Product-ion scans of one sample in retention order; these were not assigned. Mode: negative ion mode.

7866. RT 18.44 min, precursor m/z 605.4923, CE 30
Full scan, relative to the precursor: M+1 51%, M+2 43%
70.970 100
90.981 46
147.093 57
368.049 48
440.978 59

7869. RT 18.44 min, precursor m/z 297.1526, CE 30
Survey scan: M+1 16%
68.994 1
96.959 1
112.984 4
162.998 1
166.923 1
193.026 1
209.002 2
215.970 1
236.997 2
248.997 2
256.984 3
276.989 4
297.152 100

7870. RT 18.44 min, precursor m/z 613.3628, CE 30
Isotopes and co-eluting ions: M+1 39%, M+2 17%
154.946 100
155.946 3
172.956 7
509.283 2
549.349 6
567.357 11

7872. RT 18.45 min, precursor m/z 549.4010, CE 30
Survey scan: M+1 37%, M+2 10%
61.901 9
85.079 7
89.983 8
108.994 14
136.049 11
165.211 10
175.204 9
225.974 8
328.276 11
404.160 11
503.395 100
504.403 23
540.961 9

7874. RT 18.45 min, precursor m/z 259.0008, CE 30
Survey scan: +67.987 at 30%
102.947 8
128.024 21
129.020 100
130.016 74
131.013 8
146.938 35
154.992 37
174.998 62
192.988 9
195.005 11
216.039 25
217.033 21
238.993 11
242.036 15

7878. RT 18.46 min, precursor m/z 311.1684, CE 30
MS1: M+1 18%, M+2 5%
71.070 1
136.910 1
146.960 1
174.956 4
183.012 1
250.995 1
290.983 1
311.170 100

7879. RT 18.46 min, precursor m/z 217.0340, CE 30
71.925 1
86.009 7
87.005 4
99.925 1
143.035 1
144.032 4
152.996 1
171.031 5
172.026 17
176.995 1
197.004 1
199.022 2
200.020 3
217.033 100

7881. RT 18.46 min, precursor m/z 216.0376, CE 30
68.994 2
85.013 2
86.009 9
87.005 4
128.995 2
133.009 4
143.035 6
152.996 5
171.031 18
176.995 2
194.987 3
197.001 4
199.023 7
216.039 100

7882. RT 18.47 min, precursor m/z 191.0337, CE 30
58.993 18
61.987 5
87.924 5
101.950 2
102.947 100
103.919 6
111.008 9
127.016 3
129.019 2
130.016 8
142.991 4
146.938 36
170.986 10
174.023 3

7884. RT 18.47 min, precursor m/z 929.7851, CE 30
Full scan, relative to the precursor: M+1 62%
489.380 17
490.379 5
621.076 2
811.308 2
883.778 100
884.775 44

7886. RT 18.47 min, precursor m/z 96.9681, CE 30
71.586 4
78.958 100

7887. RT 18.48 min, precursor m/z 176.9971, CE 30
87.005 6
92.994 100
102.004 9
113.001 91
130.016 18
131.012 41
132.012 36
137.001 6
145.027 8
146.960 32
147.963 34
148.953 26
149.955 6
156.989 7

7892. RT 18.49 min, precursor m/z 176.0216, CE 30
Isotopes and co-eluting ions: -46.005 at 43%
92.994 5
113.001 5
118.965 11
146.960 100
147.963 8
160.976 11
176.021 3

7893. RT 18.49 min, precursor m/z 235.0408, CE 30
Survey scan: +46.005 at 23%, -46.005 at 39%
89.004 26
92.994 8
102.004 18
103.000 100
130.994 6
145.029 10
151.000 6
170.986 6
188.040 9
189.035 27
194.987 11
214.992 17
217.034 20
218.032 22

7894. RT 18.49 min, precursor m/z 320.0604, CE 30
130.016 26
131.013 33
146.960 46
174.023 67
174.956 100
188.040 39
189.034 26
194.987 18
214.992 31
236.994 23
260.996 20
301.053 24
302.050 66
303.045 19

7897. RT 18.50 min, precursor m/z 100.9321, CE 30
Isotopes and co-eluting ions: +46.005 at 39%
71.616 100
80.239 84

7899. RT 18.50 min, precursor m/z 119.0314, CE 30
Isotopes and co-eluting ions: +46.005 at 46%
59.258 59
66.736 61
71.616 100
100.620 59

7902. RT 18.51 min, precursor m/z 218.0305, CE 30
70.926 1
86.009 2
87.005 6
99.925 1
115.918 1
144.032 3
145.027 3
171.031 1
172.028 9
173.023 10
199.023 1
200.020 2
201.016 1
218.032 100

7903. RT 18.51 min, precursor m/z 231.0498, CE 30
69.912 5
86.009 5
87.005 4
99.925 4
101.021 2
102.004 3
115.918 4
142.925 3
182.986 2
187.940 4
190.992 5
200.020 2
211.000 5
231.049 100

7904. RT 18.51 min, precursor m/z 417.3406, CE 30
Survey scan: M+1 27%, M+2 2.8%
69.062 40
149.028 62
228.991 52
248.997 100
293.004 79
311.170 56
313.006 39
356.980 82
385.030 57

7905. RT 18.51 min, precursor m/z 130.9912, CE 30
51.989 6
115.920 100
116.919 18
130.991 13

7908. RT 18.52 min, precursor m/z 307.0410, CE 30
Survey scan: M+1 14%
130.016 7
131.013 16
174.023 30
175.020 100
218.033 9
244.025 9
245.024 9
247.000 5
262.039 7
263.035 14
266.984 26
286.993 9
288.035 32
289.030 45

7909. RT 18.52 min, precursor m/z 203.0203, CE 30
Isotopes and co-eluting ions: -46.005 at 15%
129.020 6
130.016 18
157.016 28
158.011 100
160.027 2

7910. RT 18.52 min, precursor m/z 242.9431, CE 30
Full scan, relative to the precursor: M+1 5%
92.994 2
128.995 5
146.960 60
160.976 6
174.956 100
181.159 5
202.993 2
222.998 5
225.149 15

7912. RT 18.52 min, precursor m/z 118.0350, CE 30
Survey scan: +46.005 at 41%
99.925 100
100.924 74

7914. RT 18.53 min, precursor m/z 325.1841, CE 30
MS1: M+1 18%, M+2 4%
183.009 1
325.184 100

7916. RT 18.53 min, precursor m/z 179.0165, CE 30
79.956 15
89.003 19
92.994 15
102.004 5
103.000 30
116.070 12
130.994 7
132.012 32
133.009 100
143.932 10
150.953 91
158.988 6
164.968 6
179.013 20

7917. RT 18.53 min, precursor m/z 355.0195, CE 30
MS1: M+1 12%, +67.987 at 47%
60.037 11
83.048 13
184.850 12
192.988 11
204.989 27
211.000 60
231.006 100
251.010 31
270.980 34
274.993 14
280.236 12
314.990 41

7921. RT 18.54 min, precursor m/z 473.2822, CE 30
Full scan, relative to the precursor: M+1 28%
212.943 1
267.117 1
302.989 1
325.184 2
328.982 4
348.992 1
405.187 1
473.278 100

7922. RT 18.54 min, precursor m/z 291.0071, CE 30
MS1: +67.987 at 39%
130.016 29
131.013 69
144.032 29
145.027 100
159.043 10
166.992 10
186.998 71
204.989 13
207.005 35
230.989 8
245.024 14
246.064 14
247.058 16
270.980 7

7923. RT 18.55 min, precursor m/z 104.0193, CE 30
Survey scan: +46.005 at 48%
50.416 54
53.131 58
66.721 55
71.903 100
89.337 62
91.620 62

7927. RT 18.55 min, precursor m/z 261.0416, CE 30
129.020 25
130.016 100
131.013 58
216.036 2
217.034 18
218.032 23
219.027 3
242.035 2
243.032 10
244.026 10
261.041 10

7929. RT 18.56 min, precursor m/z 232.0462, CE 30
86.009 2
87.005 6
100.024 2
101.021 3
102.004 4
103.000 2
115.920 1
164.926 2
166.992 1
187.044 2
187.940 1
200.020 1
214.035 1
232.048 100

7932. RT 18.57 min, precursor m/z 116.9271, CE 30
73.029 1
99.925 19
100.924 2
116.928 100

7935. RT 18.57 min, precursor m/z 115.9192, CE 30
57.977 2
72.092 2
73.028 3
85.898 2
98.091 2
99.925 63
115.920 100

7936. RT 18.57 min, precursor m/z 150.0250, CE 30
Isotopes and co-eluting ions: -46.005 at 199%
58.993 2
89.004 3
90.932 4
92.928 9
94.926 3
103.023 3
104.020 64
105.016 100
106.955 2
122.952 4
130.016 19
131.012 29
136.016 2
136.931 2

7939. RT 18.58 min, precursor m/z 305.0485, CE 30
130.015 11
131.013 13
146.960 25
173.027 30
174.022 100
174.956 74
220.984 9
243.031 8
244.026 8
261.040 9
262.039 13
286.041 9
287.040 47
288.034 38

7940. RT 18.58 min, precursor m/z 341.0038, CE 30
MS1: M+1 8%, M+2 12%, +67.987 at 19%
75.007 8
107.012 6
186.997 8
192.990 5
204.989 6
216.988 97
236.994 100
254.987 15
257.003 23
260.996 11
300.993 13
320.998 7

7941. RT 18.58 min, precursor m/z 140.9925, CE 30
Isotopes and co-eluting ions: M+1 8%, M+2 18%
70.682 100
71.294 24
74.550 25
83.210 24
138.516 24

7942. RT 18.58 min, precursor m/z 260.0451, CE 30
128.024 5
129.020 54
130.016 100
131.013 26
154.992 3
174.998 5
216.039 9
217.033 27
218.031 8
242.035 7
243.031 14
260.047 8

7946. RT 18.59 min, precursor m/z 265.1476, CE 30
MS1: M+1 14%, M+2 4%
68.994 2
96.959 15
103.000 8
112.984 3
131.012 5
133.017 6
175.020 6
216.991 1
219.027 8
221.030 2
235.023 2
244.984 3
247.023 6
265.149 100

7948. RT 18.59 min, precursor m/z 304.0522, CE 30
130.016 11
144.032 9
145.028 12
146.959 24
172.030 14
173.027 61
174.023 73
174.956 100
220.984 10
243.031 9
261.044 15
264.989 8
286.042 33
287.040 48

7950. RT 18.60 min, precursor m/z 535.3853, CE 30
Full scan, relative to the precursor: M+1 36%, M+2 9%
67.998 4
94.979 14
360.824 5
489.381 100
490.379 14

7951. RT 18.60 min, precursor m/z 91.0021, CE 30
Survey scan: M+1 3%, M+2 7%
51.448 39
55.465 41
69.584 45
70.073 100
87.155 41
88.323 42

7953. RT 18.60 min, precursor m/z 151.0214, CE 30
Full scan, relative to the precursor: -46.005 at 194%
92.927 6
94.925 3
104.020 16
105.016 100
122.952 5
130.016 6
131.013 21
151.020 3

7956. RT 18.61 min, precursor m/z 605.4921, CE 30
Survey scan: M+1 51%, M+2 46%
54.446 66
61.232 76
62.261 74
69.022 75
72.019 100
134.802 71
141.028 73
149.224 74

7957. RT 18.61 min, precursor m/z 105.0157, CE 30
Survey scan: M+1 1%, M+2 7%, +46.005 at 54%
67.352 71
71.905 100

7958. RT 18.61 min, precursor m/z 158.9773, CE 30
70.967 2
86.992 5
92.994 4
102.987 13
114.988 15
116.928 15
130.016 41
131.013 100
131.984 4
141.927 4
144.997 3
149.022 3

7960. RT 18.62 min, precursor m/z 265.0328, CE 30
96.959 100
102.004 16
103.000 58
112.984 20
130.016 15
131.013 61
133.017 43
174.023 21
175.020 43
218.034 38
219.027 62
244.984 16
246.028 22
247.022 37

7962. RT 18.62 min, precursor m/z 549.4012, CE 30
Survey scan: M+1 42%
105.039 36
155.946 40
196.860 38
249.269 45
314.890 39
390.432 44
503.394 100

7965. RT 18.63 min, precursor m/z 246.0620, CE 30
116.928 9
142.923 10
172.030 8
173.028 30
180.988 26
200.025 8
201.022 29
204.989 17
217.033 8
218.032 21
219.027 10
224.995 9
226.992 8
246.064 100

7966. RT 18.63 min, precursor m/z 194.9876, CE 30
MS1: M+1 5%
78.958 3
90.932 2
92.928 26
130.016 2
130.991 100
131.995 2
133.008 3
136.981 4
148.917 4
154.992 6
174.998 6
176.902 4
177.015 4

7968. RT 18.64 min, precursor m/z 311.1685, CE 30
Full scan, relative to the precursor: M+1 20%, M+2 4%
71.070 1
136.908 2
146.960 1
174.954 4
183.009 1
187.857 1
204.989 1
206.023 1
208.205 1
250.995 1
270.980 1
290.987 2
311.170 100

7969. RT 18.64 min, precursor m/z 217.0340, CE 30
85.013 1
86.009 6
87.005 7
133.009 1
141.065 1
143.035 1
144.032 5
152.996 1
171.031 4
172.026 14
174.042 1
199.023 2
200.020 3
217.033 100

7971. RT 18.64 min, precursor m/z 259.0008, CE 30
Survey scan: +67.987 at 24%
128.024 20
129.020 100
130.016 75
131.013 12
146.937 16
154.992 22
174.998 44
195.004 8
216.039 29
217.033 18
231.981 6
238.993 6
241.038 8
242.035 14

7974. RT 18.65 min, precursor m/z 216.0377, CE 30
85.013 2
86.009 12
87.005 5
131.013 1
133.009 2
143.035 4
152.996 2
170.034 2
171.031 15
176.998 2
197.001 3
198.028 2
199.023 6
216.039 100

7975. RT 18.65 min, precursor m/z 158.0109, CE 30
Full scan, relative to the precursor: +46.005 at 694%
68.994 2
70.997 2
86.992 3
92.994 6
102.987 8
105.016 3
114.988 12
129.020 9
130.016 95
131.013 100
142.923 2
148.027 3
149.022 3
158.011 24

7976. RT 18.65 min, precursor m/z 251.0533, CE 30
105.016 28
147.005 26
175.020 26
182.986 18
187.000 18
190.992 38
211.000 59
218.032 44
219.027 81
231.006 40
232.045 78
233.043 100
237.022 27
238.924 70

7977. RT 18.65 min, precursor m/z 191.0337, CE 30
58.993 16
61.987 8
87.924 4
101.950 3
102.947 100
103.919 5
111.008 8
129.020 4
130.016 14
131.012 4
142.991 3
146.938 34
170.986 9
174.023 4

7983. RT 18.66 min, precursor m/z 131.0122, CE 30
100.932 9
115.920 100
116.920 9
131.012 42

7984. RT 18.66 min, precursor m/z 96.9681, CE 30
78.958 100
79.956 2

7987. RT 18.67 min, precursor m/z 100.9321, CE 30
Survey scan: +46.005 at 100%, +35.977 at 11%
68.922 88
93.927 100

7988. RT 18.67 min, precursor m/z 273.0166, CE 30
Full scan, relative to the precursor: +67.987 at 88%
92.994 23
96.959 25
128.023 33
129.020 100
130.016 94
143.035 57
144.032 47
169.008 75
189.015 27
208.982 23
230.053 33
231.049 24
232.982 33
256.049 18

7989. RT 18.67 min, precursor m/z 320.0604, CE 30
130.016 26
131.013 28
146.960 41
174.023 92
174.956 100
188.040 51
189.034 57
214.992 17
245.024 18
276.056 18
288.034 37
301.053 18
302.051 99
303.045 29

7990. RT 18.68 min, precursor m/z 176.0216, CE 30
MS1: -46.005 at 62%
92.994 8
113.001 7
118.965 11
130.016 2
131.012 2
146.960 100
147.963 7
160.976 11
176.021 3

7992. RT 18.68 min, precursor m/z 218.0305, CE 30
86.009 3
87.005 6
130.016 1
144.032 3
145.028 3
171.031 1
172.028 9
173.023 11
200.020 3
201.016 2
218.032 100

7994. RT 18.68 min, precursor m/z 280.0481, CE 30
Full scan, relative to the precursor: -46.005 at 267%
70.926 17
103.000 23
130.016 80
131.013 100
148.026 51
149.022 63
197.001 13
217.033 19
218.032 82
219.027 56
233.044 18
240.989 20
261.040 11
262.039 16

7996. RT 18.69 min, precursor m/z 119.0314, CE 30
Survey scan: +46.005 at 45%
80.706 97
83.780 100

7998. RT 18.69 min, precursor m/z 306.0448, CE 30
130.016 14
131.013 17
173.027 13
174.023 90
175.020 100
244.026 12
245.024 5
261.040 5
262.039 21
263.036 9
266.984 8
287.036 24
288.035 70
289.029 25

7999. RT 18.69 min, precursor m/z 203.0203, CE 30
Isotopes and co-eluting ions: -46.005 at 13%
129.020 6
130.016 18
157.016 30
158.011 100

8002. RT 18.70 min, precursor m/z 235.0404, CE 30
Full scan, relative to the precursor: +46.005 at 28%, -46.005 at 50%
89.004 26
102.004 17
103.000 100
105.016 12
130.994 11
151.001 13
174.023 17
188.040 22
189.034 47
194.987 12
214.992 17
217.034 49
218.031 63
235.040 15

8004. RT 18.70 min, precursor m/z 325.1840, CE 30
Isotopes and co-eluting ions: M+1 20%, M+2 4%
183.012 1
325.184 100

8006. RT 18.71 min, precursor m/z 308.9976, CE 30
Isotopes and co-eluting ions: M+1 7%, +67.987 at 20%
130.016 6
131.013 12
147.007 4
177.018 6
204.988 100
218.032 11
219.027 15
224.994 47
245.002 5
248.997 6
268.982 5
288.992 5
290.034 6
291.030 5

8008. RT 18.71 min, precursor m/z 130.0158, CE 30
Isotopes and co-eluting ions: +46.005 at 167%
53.557 7
77.283 6
78.167 6
83.128 6
115.920 100
126.465 6

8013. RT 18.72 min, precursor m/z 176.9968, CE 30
62.987 7
87.005 5
88.007 4
92.994 99
102.004 10
113.001 100
130.016 9
131.012 30
132.012 51
145.029 10
146.960 28
147.963 23
148.966 20
156.991 8

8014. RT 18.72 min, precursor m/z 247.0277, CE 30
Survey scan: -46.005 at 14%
102.004 11
103.000 8
116.928 10
173.027 51
174.023 71
176.995 8
184.000 17
201.022 60
202.018 100
217.034 14
218.032 25
219.027 25
220.030 17
226.992 9

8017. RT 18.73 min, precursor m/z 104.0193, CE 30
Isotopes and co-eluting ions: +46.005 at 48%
50.153 38
51.574 38
59.533 42
70.472 100
81.376 48
99.260 46

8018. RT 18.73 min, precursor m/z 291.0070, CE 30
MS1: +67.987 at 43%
130.016 27
131.013 73
144.032 32
145.027 100
159.043 13
166.990 11
186.998 63
207.005 20
217.033 6
244.026 12
245.023 13
246.064 11
247.058 17
270.980 7

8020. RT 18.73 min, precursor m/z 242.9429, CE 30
78.958 3
92.994 3
128.995 7
130.016 2
146.959 52
160.976 6
174.956 100
175.959 2
178.993 2
181.159 6
202.993 3
225.148 9

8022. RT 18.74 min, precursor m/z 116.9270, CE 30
61.986 1
70.916 2
73.028 1
99.925 18
100.925 1
116.928 100

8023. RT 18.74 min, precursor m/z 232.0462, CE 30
86.009 3
87.005 5
99.925 2
101.021 3
102.004 3
103.000 1
115.920 2
144.921 1
164.926 1
187.041 2
187.940 1
200.020 1
214.035 1
232.048 100

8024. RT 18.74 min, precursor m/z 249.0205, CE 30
103.000 13
174.023 36
175.020 69
184.002 14
202.018 50
203.015 100
217.033 6
218.031 12
219.027 10
220.030 6
221.027 14
228.991 8
231.049 8
232.048 9

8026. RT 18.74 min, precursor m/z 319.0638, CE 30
130.016 23
173.027 35
174.023 100
175.020 48
188.040 57
189.033 29
214.995 44
244.026 20
275.058 19
278.985 25
287.041 26
288.036 27
301.053 58
302.051 58

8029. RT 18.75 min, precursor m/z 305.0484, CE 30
130.016 12
131.013 11
146.960 16
173.027 36
174.023 100
174.956 45
220.984 6
243.031 8
244.026 9
261.041 12
262.039 14
286.042 12
287.040 51
288.035 38

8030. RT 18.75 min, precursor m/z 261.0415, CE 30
129.020 25
130.016 100
131.013 58
217.033 16
218.031 23
219.027 3
243.031 10
244.026 8
261.041 10

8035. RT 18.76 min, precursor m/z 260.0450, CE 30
128.024 5
129.020 58
130.016 100
131.013 29
154.992 2
174.998 2
216.039 9
217.033 30
218.031 10
242.035 8
243.031 14
260.047 9

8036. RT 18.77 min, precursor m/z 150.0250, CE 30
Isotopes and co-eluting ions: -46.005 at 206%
58.993 2
90.932 2
92.928 8
94.925 3
104.020 61
105.016 100
122.950 3
130.016 17
131.013 24

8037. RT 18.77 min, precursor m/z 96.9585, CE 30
78.958 100
79.956 4
96.959 91

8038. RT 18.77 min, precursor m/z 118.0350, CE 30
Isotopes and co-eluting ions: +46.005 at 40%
99.925 100
100.925 83

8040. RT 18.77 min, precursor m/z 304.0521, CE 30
130.015 22
144.032 10
145.027 8
146.960 20
172.030 13
173.027 75
174.023 100
174.956 59
243.031 11
258.046 6
260.047 7
261.041 22
286.042 38
287.040 61

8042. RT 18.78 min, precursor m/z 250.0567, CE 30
103.000 9
105.016 12
174.023 10
175.020 84
203.015 100
204.021 9
204.941 27
217.033 10
218.032 40
219.027 35
221.024 17
231.052 10
232.048 48
233.044 22

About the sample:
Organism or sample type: Homo sapiens
Mass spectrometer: Agilent 6545 QTOF
Genotype: control (empty vector)
Extract: 80% methanol
Strain: MDA-MB-231
Material: breast cancer cells
This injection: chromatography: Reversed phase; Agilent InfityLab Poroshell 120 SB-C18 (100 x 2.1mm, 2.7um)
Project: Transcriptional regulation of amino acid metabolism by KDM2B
